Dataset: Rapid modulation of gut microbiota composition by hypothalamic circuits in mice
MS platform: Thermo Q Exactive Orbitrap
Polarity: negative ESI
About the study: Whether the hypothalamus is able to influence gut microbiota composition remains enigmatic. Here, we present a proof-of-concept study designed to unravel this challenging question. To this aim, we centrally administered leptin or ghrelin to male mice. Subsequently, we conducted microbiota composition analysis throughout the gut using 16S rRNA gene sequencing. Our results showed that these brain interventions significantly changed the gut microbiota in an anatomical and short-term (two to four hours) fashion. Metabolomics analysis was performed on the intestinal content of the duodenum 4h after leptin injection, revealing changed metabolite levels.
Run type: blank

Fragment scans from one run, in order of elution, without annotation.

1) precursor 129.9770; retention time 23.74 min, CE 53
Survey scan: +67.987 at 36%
61.988 1000 / 88.100 33 / 91.990 44

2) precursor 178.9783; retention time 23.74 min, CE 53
50.674 91 / 58.373 93 / 58.807 101 / 84.991 1000 / 85.474 117 / 88.214 90
89.713 98 / 91.993 148 / 94.845 102 / 169.923 103

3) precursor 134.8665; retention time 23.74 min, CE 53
50.815 45 / 54.848 54 / 66.485 46 / 74.464 50 / 78.230 53 / 89.025 75
111.429 63 / 117.707 53 / 134.867 1000

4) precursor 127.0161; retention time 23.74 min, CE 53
50.296 43 / 63.482 48 / 82.947 1000 / 91.992 79 / 102.687 63 / 104.547 50

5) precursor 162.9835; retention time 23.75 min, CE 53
61.988 1000 / 91.993 404 / 99.981 282 / 118.994 537

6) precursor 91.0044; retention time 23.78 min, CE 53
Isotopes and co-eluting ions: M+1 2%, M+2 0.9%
56.778 987 / 58.195 947 / 72.818 1000

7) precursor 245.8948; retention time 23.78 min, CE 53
61.988 1000

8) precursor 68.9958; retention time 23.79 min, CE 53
56.294 1000

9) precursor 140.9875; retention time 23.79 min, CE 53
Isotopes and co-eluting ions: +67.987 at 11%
58.024 833 / 64.240 909 / 71.257 938 / 75.084 836 / 129.993 1000

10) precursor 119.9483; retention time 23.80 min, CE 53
52.652 84 / 61.988 1000 / 68.445 98 / 75.341 100 / 89.557 107 / 99.572 118
116.023 112

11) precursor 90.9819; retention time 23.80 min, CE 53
52.048 604 / 53.021 675 / 54.047 700 / 60.068 880 / 72.065 1000 / 75.951 747
77.927 805 / 81.087 742 / 81.874 805 / 87.009 827

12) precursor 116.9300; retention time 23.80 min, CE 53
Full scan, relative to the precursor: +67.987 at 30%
51.762 262 / 57.621 268 / 67.110 285 / 70.442 251 / 84.329 292 / 91.991 284
99.927 1000 / 116.930 682

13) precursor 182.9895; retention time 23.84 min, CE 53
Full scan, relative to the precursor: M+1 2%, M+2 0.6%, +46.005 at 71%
68.996 1000 / 112.987 251

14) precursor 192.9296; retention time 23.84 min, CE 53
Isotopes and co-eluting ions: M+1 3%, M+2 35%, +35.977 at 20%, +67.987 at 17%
56.926 68 / 71.895 64 / 89.926 571 / 90.934 1000 / 91.992 82 / 102.935 146
188.983 81

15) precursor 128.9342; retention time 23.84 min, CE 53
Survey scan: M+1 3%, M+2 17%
59.139 66 / 59.462 60 / 62.362 69 / 84.944 1000 / 98.365 70 / 103.039 74
107.126 70

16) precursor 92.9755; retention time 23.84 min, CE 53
55.815 676 / 58.543 592 / 59.086 716 / 65.015 1000 / 76.235 684

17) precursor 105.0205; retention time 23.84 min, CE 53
59.014 1000 / 59.228 94 / 70.594 92 / 97.623 85

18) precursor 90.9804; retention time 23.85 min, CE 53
57.719 770 / 69.036 1000

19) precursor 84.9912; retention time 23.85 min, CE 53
56.860 206 / 60.870 222 / 66.901 219 / 84.991 1000

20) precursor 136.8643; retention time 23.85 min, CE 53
70.961 140 / 91.990 167 / 93.035 447 / 136.864 1000

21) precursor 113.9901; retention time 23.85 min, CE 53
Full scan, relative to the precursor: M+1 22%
68.996 909 / 69.999 1000 / 71.927 410 / 91.992 465

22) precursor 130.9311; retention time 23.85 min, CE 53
61.988 681 / 86.941 1000 / 91.993 448 / 104.023 418

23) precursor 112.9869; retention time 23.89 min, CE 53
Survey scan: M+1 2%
68.996 1000 / 112.987 42

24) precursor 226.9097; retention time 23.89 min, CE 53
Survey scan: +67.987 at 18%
61.988 1000 / 89.926 518 / 90.934 315 / 92.950 57 / 135.920 115 / 205.075 38

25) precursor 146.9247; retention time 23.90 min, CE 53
61.988 1000

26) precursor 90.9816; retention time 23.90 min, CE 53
51.850 915 / 72.310 1000 / 80.330 954

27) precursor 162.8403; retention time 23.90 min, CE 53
51.052 189 / 61.988 1000 / 91.992 338 / 118.994 276 / 137.062 218 / 162.840 471

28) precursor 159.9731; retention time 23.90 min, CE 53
61.988 1000 / 91.991 94 / 141.869 73 / 150.100 65

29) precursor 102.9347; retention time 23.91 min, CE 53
54.627 762 / 61.989 1000

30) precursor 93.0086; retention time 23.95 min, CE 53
54.163 805 / 71.738 814 / 86.881 1000 / 93.011 893

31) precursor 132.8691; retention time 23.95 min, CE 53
68.996 431 / 91.990 84 / 96.104 60 / 132.869 1000

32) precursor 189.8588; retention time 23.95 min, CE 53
61.988 1000 / 91.993 53 / 99.967 68 / 113.847 58 / 131.827 60 / 143.866 483
161.877 356 / 185.049 62

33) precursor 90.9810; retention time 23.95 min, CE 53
52.536 866 / 54.096 1000 / 72.654 977

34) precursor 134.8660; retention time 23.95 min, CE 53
60.589 52 / 89.025 91 / 97.967 59 / 102.750 53 / 134.867 1000

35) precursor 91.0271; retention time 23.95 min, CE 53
62.225 1000 / 80.492 914

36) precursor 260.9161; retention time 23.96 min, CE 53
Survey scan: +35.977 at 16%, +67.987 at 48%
55.993 375 / 78.013 434 / 89.926 1000 / 90.934 712 / 91.992 618 / 199.818 459

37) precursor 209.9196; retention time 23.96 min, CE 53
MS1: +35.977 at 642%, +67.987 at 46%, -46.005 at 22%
61.988 979 / 89.927 1000 / 90.948 105 / 91.988 139 / 91.993 185 / 113.086 103
117.933 120 / 126.138 115 / 180.050 137 / 181.046 117

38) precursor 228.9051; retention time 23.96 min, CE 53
68.996 1000 / 112.987 293 / 182.990 73

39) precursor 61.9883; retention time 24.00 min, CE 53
61.988 1000

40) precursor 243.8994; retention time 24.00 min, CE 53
61.988 1000 / 89.927 40

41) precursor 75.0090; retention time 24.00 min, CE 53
54.565 57 / 58.042 56 / 75.009 1000

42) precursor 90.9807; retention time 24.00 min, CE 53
54.804 822 / 59.107 876 / 64.518 826 / 88.235 1000

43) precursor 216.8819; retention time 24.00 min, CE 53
61.988 1000 / 91.991 74 / 124.893 485 / 170.888 41 / 188.896 110

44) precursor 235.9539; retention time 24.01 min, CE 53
50.076 35 / 61.988 1000 / 91.990 86 / 95.124 42 / 115.993 44 / 180.077 45

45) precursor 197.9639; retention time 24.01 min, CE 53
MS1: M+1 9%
61.988 1000 / 68.996 250 / 91.990 55 / 103.978 83 / 136.058 43 / 174.083 44

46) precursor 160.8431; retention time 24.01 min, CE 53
91.990 1000 / 132.575 415 / 160.844 586

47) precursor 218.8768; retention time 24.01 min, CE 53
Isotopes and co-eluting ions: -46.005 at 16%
61.988 1000 / 62.044 57 / 76.881 68 / 76.971 93 / 91.993 89 / 105.856 71
154.949 295 / 162.981 73 / 172.887 75

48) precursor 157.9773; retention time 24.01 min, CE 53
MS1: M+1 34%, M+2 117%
61.988 1000 / 91.989 63 / 95.545 58 / 109.270 56

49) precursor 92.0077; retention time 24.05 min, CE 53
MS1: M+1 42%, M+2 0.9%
57.220 999 / 70.519 1000

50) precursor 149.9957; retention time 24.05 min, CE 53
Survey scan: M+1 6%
68.528 699 / 69.037 760 / 70.860 928 / 139.366 942 / 149.997 1000

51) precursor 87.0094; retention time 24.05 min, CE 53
55.505 414 / 60.075 457 / 70.456 455 / 87.010 1000

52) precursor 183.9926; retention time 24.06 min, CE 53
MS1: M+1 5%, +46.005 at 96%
68.996 1000 / 69.999 456 / 91.992 74 / 112.988 81 / 113.990 151

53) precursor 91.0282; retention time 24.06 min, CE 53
72.932 1000

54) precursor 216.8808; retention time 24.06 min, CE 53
61.988 1000 / 91.989 67 / 91.994 42 / 95.124 36 / 124.893 503 / 137.943 36
144.118 34 / 170.888 42 / 188.898 55

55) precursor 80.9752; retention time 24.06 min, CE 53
76.967 1000

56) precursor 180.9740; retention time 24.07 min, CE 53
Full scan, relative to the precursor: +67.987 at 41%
71.997 400 / 83.025 503 / 91.991 563 / 92.921 1000 / 115.969 448 / 138.087 377

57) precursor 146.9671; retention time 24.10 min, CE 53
61.988 1000

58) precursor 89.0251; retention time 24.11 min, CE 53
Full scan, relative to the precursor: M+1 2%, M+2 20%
54.806 28 / 67.314 32 / 68.356 31 / 78.778 28 / 83.808 34 / 89.025 1000

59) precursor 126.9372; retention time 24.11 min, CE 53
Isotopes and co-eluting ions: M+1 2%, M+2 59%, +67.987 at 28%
67.941 44 / 82.947 1000 / 89.999 40 / 91.987 38 / 91.993 67

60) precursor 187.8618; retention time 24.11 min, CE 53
61.988 1000 / 91.991 48 / 141.869 607 / 159.880 488 / 187.862 62
